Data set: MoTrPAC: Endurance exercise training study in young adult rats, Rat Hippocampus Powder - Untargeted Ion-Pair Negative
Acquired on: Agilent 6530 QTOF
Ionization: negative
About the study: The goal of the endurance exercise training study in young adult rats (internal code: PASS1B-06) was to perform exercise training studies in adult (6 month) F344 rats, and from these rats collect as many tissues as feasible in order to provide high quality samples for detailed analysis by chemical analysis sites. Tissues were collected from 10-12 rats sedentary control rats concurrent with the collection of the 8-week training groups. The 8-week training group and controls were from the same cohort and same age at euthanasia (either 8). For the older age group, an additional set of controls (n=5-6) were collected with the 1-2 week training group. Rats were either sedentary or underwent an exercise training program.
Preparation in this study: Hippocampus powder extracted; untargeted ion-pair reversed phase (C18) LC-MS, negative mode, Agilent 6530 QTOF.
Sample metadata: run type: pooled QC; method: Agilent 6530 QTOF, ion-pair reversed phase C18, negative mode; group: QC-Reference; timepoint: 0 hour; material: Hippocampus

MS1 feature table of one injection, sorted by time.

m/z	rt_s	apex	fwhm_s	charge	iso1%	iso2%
955.972	351	2.0e3	5	-	-	-
234.976	352	2.3e3	5	-	-	-
209.030	352	1.7e3	4	-	-	-
132.923	352	1.3e3	6	-	-	-
119.035	352	1.1e3	4	-	-	-
982.993	352	9.1e2	5	-	-	-
308.099	352	8.6e2	5	-	-	-
100.934	352	8.5e2	5	-	-	-
966.001	354	1.3e3	12	-	-	-
245.042	355	1.1e3	6	-	-	-
448.113	356	8.7e2	4	-	-	-
582.067	357	2.6e3	4	-	-	-
78.960	357	2.6e3	4	-	-	-
759.722	357	2.5e3	4	-	-	-
196.895	357	1.5e3	5	-	-	-
178.885	357	9.5e2	3	-	-	-
977.662	357	8.5e2	4	-	-	-
532.842	358	2.7e3	6	-	-	-
526.824	358	2.2e3	4	-	-	-
800.002	358	1.9e3	4	-	-	-
314.906	358	1.8e3	4	-	-	-
842.735	358	1.4e3	5	-	-	-
624.804	358	1.2e3	8	-	-	-
848.751	358	9.4e2	4	-	-	-
428.847	358	9.2e2	5	-	-	-
744.760	359	2.9e3	6	-	-	-
652.800	359	1.9e3	5	-	-	-
646.782	359	1.9e3	6	-	-	-
962.691	359	9.7e2	5	-	-	-
882.693	359	8.7e2	4	-	-	-
137.892	360	2.4e3	9	-	-	-
864.718	360	2.3e3	5	-	-	-
750.776	360	2.3e3	5	-	-	-
434.864	360	2.2e3	5	-	-	-
630.817	360	1.9e3	6	-	-	-
155.865	360	1.7e3	6	-	-	-
870.734	360	1.6e3	6	-	-	-
766.741	360	1.4e3	4	-	-	-
886.695	360	1.2e3	5	-	-	-
772.758	360	1.2e3	4	-	-	-
554.820	360	1.2e3	3	-	-	-
548.804	360	9.0e2	6	-	-	-
336.886	360	8.4e2	4	-	-	-
132.900	361	3.0e3	6	-	-	-
456.010	361	2.9e3	6	1	35	75
399.949	362	1.8e3	18	1	41	92
436.944	362	9.3e2	9	-	-	-
611.144	366	1.3e3	21	-	-	-
92.929	367	1.6e3	12	-	-	-
70.947	370	9.3e2	15	-	-	-
137.892	374	1.5e3	8	-	-	-
153.868	375	2.2e3	22	-	-	-
72.944	375	9.8e2	14	-	-	-
197.808	382	1.5e3	4	-	-	-
199.805	382	9.1e2	6	-	-	-
643.077	383	9.4e2	7	-	-	-
370.223	385	9.4e2	5	-	-	-
425.066	386	3.2e3	8	-	-	-
201.038	386	2.7e3	7	-	-	-
422.058	386	1.7e3	8	-	-	-
406.318	386	1.4e3	8	-	-	-
313.051	386	1.2e3	7	-	-	-
549.036	386	1.2e3	4	1	36	-
534.072	386	9.0e2	7	-	-	-
531.062	387	3.3e3	8	1	26	-
501.050	387	2.8e3	7	-	-	-
389.038	387	2.6e3	6	-	-	-
395.056	387	1.1e3	8	-	-	-
437.022	387	1.0e3	4	-	-	-
537.077	387	8.8e2	8	-	-	-
458.058	387	8.5e2	6	-	-	-
526.171	388	2.8e3	5	-	-	-
471.041	388	1.8e3	6	-	-	-
459.004	388	1.8e3	6	-	-	-
307.035	388	1.8e3	9	-	-	-
346.990	388	1.5e3	8	-	-	-
368.971	388	1.3e3	7	-	-	-
553.043	388	1.1e3	5	-	-	-
595.033	388	1.0e3	6	-	-	-
441.030	389	1.6e3	8	-	-	-
359.026	389	1.4e3	6	-	-	-
277.023	389	1.2e3	6	-	-	-
493.021	389	1.1e3	9	-	-	-
420.965	389	1.1e3	6	-	-	-
399.064	389	1.0e3	5	-	-	-
417.037	390	1.5e3	7	-	-	-
411.020	390	1.5e3	7	-	-	-
450.974	390	1.4e3	5	-	-	-
371.007	390	1.2e3	7	-	-	-
559.005	390	1.1e3	6	-	-	-
523.035	390	8.7e2	7	-	-	-
535.011	391	1.9e3	9	-	-	-
617.013	391	1.3e3	4	-	-	-
528.992	391	1.1e3	12	-	-	-
532.978	391	1.1e3	9	-	-	-
453.008	392	1.8e3	10	-	-	-
610.997	392	9.1e2	10	-	-	-
516.951	393	1.4e3	8	-	-	-
598.952	393	1.0e3	7	-	-	-
558.952	393	8.4e2	5	-	-	-
